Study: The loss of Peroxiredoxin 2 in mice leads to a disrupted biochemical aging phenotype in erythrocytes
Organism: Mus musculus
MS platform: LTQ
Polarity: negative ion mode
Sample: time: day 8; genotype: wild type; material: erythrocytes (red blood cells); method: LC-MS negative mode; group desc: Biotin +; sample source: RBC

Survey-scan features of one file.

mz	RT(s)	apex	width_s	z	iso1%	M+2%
122.3	25	1.4e4	4	-	-	-
530.8	33	3.8e4	2	1	7	5
265.0	33	3.5e5	3	1	4	-
132.1	33	7.2e4	3	-	-	-
339.0	34	2.9e4	3	1	8	-
450.8	34	2.4e4	2	-	-	-
275.1	34	1.6e4	2	1	8	-
185.0	35	1.5e5	3	1	5	-
167.0	35	3.0e4	3	1	11	-
370.9	35	1.6e4	2	1	12	-
362.8	36	2.3e4	2	-	-	-
259.1	36	1.6e5	3	1	9	3
169.0	36	4.1e4	4	1	10	-
283.0	36	2.5e4	2	-	-	-
380.7	36	1.8e4	2	-	-	-
356.9	36	8.1e4	4	1	12	5
454.7	36	7.2e4	2	1	9	-
143.0	36	7.1e4	5	1	8	-
171.1	36	3.9e4	3	-	-	-
552.6	36	3.9e4	2	1	12	-
586.4	36	3.0e4	2	-	-	-
130.1	36	2.2e4	3	-	-	-
229.0	36	2.1e4	3	-	-	-
650.5	36	1.6e4	2	1	14	9
103.1	36	1.4e4	4	-	-	-
117.1	36	1.3e4	3	-	-	-
195.0	37	3.3e5	3	-	-	-
292.9	37	1.5e5	3	-	-	-
390.7	37	1.1e5	2	-	-	-
488.5	37	6.6e4	2	-	-	-
506.0	37	3.0e4	2	1	19	-
252.5	37	2.0e4	3	-	-	-
708.8	38	4.1e4	1	1	23	21
146.1	38	2.6e4	5	-	-	-
133.0	39	2.2e5	3	-	-	-
611.1	39	1.1e5	3	1	26	-
207.0	39	2.2e4	2	-	-	-
294.8	39	1.8e4	3	1	32	-
354.1	39	1.6e4	2	-	-	-
193.8	39	6.4e4	2	-	-	-
462.5	39	3.2e4	2	1	43	-
464.4	39	3.0e4	2	-	-	-
291.2	39	2.0e4	2	-	-	-
329.1	39	1.5e4	3	-	-	-
354.5	39	1.5e4	2	-	-	-
181.9	39	1.4e4	2	-	-	-
195.8	39	9.0e4	2	1	19	-
515.4	39	3.8e4	2	-	-	-
140.9	39	3.4e4	2	-	-	-
460.5	39	3.0e4	2	-	-	-
461.8	39	2.8e4	4	-	-	-
513.0	39	2.7e4	3	-	-	-
565.0	39	2.3e4	3	1	24	11
514.6	39	1.4e4	2	-	-	-
99.2	40	2.3e5	3	1	5	-
193.1	40	2.4e4	2	-	-	-
159.0	40	2.2e4	4	-	-	-
201.0	40	1.6e4	4	-	-	-
214.9	40	4.7e4	2	-	-	-
176.9	40	2.6e4	1	-	-	-
109.1	40	1.8e4	1	-	-	-
119.1	41	1.3e5	2	-	-	-
305.1	41	1.0e5	2	-	-	-
125.1	41	7.5e4	2	-	-	-
219.0	41	5.2e4	4	-	-	-
121.1	41	5.2e4	4	-	-	-
202.9	41	4.9e4	2	-	-	-
633.2	41	4.3e4	2	-	-	-
127.1	41	2.9e4	3	-	-	-
252.6	41	2.9e4	1	-	-	-
430.5	41	2.8e4	3	-	-	-
302.8	41	2.7e4	4	-	-	-
671.5	41	2.6e4	4	-	-	-
606.4	41	2.3e4	4	-	-	-
398.5	41	2.1e4	1	-	-	-
416.7	41	2.0e4	2	-	-	-
424.6	41	2.0e4	2	-	-	-
324.6	41	2.0e4	3	-	-	-
580.5	41	1.9e4	3	-	-	-
418.4	41	1.8e4	3	-	-	-
520.4	41	1.8e4	3	-	-	-
546.0	41	1.8e4	4	-	-	-
240.8	41	1.8e4	3	-	-	-
533.4	41	1.8e4	2	-	-	-
221.0	41	1.7e4	4	-	-	-
340.8	41	1.7e4	2	-	-	-
690.1	41	1.6e4	4	-	-	-
502.6	41	1.5e4	2	-	-	-
438.6	41	1.5e4	4	-	-	-
528.3	41	1.4e4	4	-	-	-
483.8	41	1.4e4	4	-	-	-
352.7	41	1.4e4	5	-	-	-
392.8	41	1.4e4	5	-	-	-
262.9	41	1.4e4	3	-	-	-
402.6	41	1.3e4	2	-	-	-
205.0	41	1.3e4	2	-	-	-
145.0	41	5.8e5	4	-	-	-
244.8	41	2.5e5	3	1	7	9
228.8	41	2.4e5	2	-	-	-
135.0	41	9.2e4	3	1	10	22
350.7	41	9.1e4	2	-	-	-
344.6	41	8.7e4	2	-	-	-
328.6	41	8.4e4	3	-	-	-
366.6	41	7.8e4	2	1	12	25
173.0	41	7.8e4	2	-	-	-
250.8	41	7.2e4	2	-	-	-
266.8	41	6.6e4	3	-	-	-
301.7	41	6.3e4	2	-	-	-
450.6	41	5.9e4	2	1	38	-
260.7	41	5.7e4	4	-	-	-
434.2	41	5.0e4	2	-	-	-
466.5	41	4.6e4	2	1	41	-
129.1	41	4.6e4	3	-	-	-
604.1	41	4.4e4	2	1	52	-
305.9	41	4.4e4	3	-	-	-
634.3	41	4.3e4	2	1	41	-
388.7	41	4.2e4	2	1	22	-
412.1	41	4.1e4	3	-	-	-
488.4	41	4.1e4	2	-	-	-
312.7	41	3.9e4	2	-	-	-
472.5	41	3.8e4	2	1	50	-
346.8	41	3.2e4	2	-	-	-
532.3	41	3.1e4	2	-	-	-
479.6	41	3.0e4	1	-	-	-
534.4	41	3.0e4	2	-	-	-
394.6	41	2.9e4	2	-	-	-
382.6	41	2.8e4	2	-	-	-
458.3	41	2.6e4	4	-	-	-
617.9	41	2.6e4	3	-	-	-
484.6	41	2.6e4	3	-	-	-
328.0	41	2.6e4	4	-	-	-
549.8	41	2.5e4	4	-	-	-
490.5	41	2.5e4	3	-	-	-
428.7	41	2.5e4	2	-	-	-
509.7	41	2.5e4	3	-	-	-
272.9	41	2.5e4	2	-	-	-
442.5	41	2.4e4	2	-	-	-
638.9	41	2.4e4	1	1	63	-
404.6	41	2.4e4	3	-	-	-
656.3	41	2.4e4	3	-	-	-
708.6	41	2.3e4	2	-	-	-
400.7	41	2.2e4	2	-	-	-
637.9	41	2.2e4	3	-	-	-
452.8	41	2.2e4	5	-	-	-
510.7	41	2.2e4	5	-	-	-
486.7	41	2.2e4	2	-	-	-
468.6	41	2.1e4	4	-	-	-
500.7	41	2.1e4	4	-	-	-
540.0	41	2.1e4	2	-	-	-
664.4	41	2.1e4	3	-	-	-
412.8	41	2.1e4	2	-	-	-
518.6	41	2.1e4	5	-	-	-
439.6	41	2.1e4	2	-	-	-
649.3	41	2.0e4	3	-	-	-
465.9	41	2.0e4	4	-	-	-
395.9	41	1.9e4	2	-	-	-
693.1	41	1.9e4	3	-	-	-
481.7	41	1.9e4	2	-	-	-
645.0	41	1.9e4	3	-	-	-
517.7	41	1.9e4	3	-	-	-
650.3	41	1.9e4	2	-	-	-
568.7	41	1.8e4	4	-	-	-
356.3	41	1.8e4	2	-	-	-
288.8	41	1.8e4	2	-	-	-
521.0	41	1.8e4	3	-	-	-
527.9	41	1.7e4	4	-	-	-
567.8	41	1.7e4	3	-	-	-
492.6	41	1.7e4	4	-	-	-
408.6	41	1.7e4	5	-	-	-
548.7	41	1.6e4	3	-	-	-
607.5	41	1.6e4	3	-	-	-
447.8	41	1.6e4	3	-	-	-
683.3	41	1.6e4	2	-	-	-
718.7	41	1.5e4	2	-	-	-
601.3	41	1.5e4	3	-	-	-
629.4	41	1.5e4	6	-	-	-
558.5	41	1.5e4	4	-	-	-
623.9	41	1.5e4	4	-	-	-
234.8	41	1.5e4	2	-	-	-
642.4	41	1.5e4	2	-	-	-
622.8	41	1.5e4	6	-	-	-
608.5	41	1.5e4	4	-	-	-
673.3	41	1.4e4	4	-	-	-
443.6	41	1.4e4	3	-	-	-
563.3	41	1.3e4	2	-	-	-
719.9	41	1.3e4	4	-	-	-
399.8	41	1.3e4	1	-	-	-
614.3	41	1.3e4	3	-	-	-
445.5	41	1.3e4	4	-	-	-
583.9	41	1.3e4	3	-	-	-
161.0	41	2.7e5	5	1	5	11
260.9	41	4.3e4	5	1	21	-
282.7	41	3.7e4	3	-	-	-
556.4	41	3.3e4	2	-	-	-
574.7	41	3.1e4	2	1	52	-
652.5	41	3.0e4	2	-	-	-
626.2	41	2.9e4	3	1	53	-
571.9	41	2.7e4	4	-	-	-
560.9	41	2.7e4	2	-	-	-
390.9	41	2.6e4	2	-	-	-
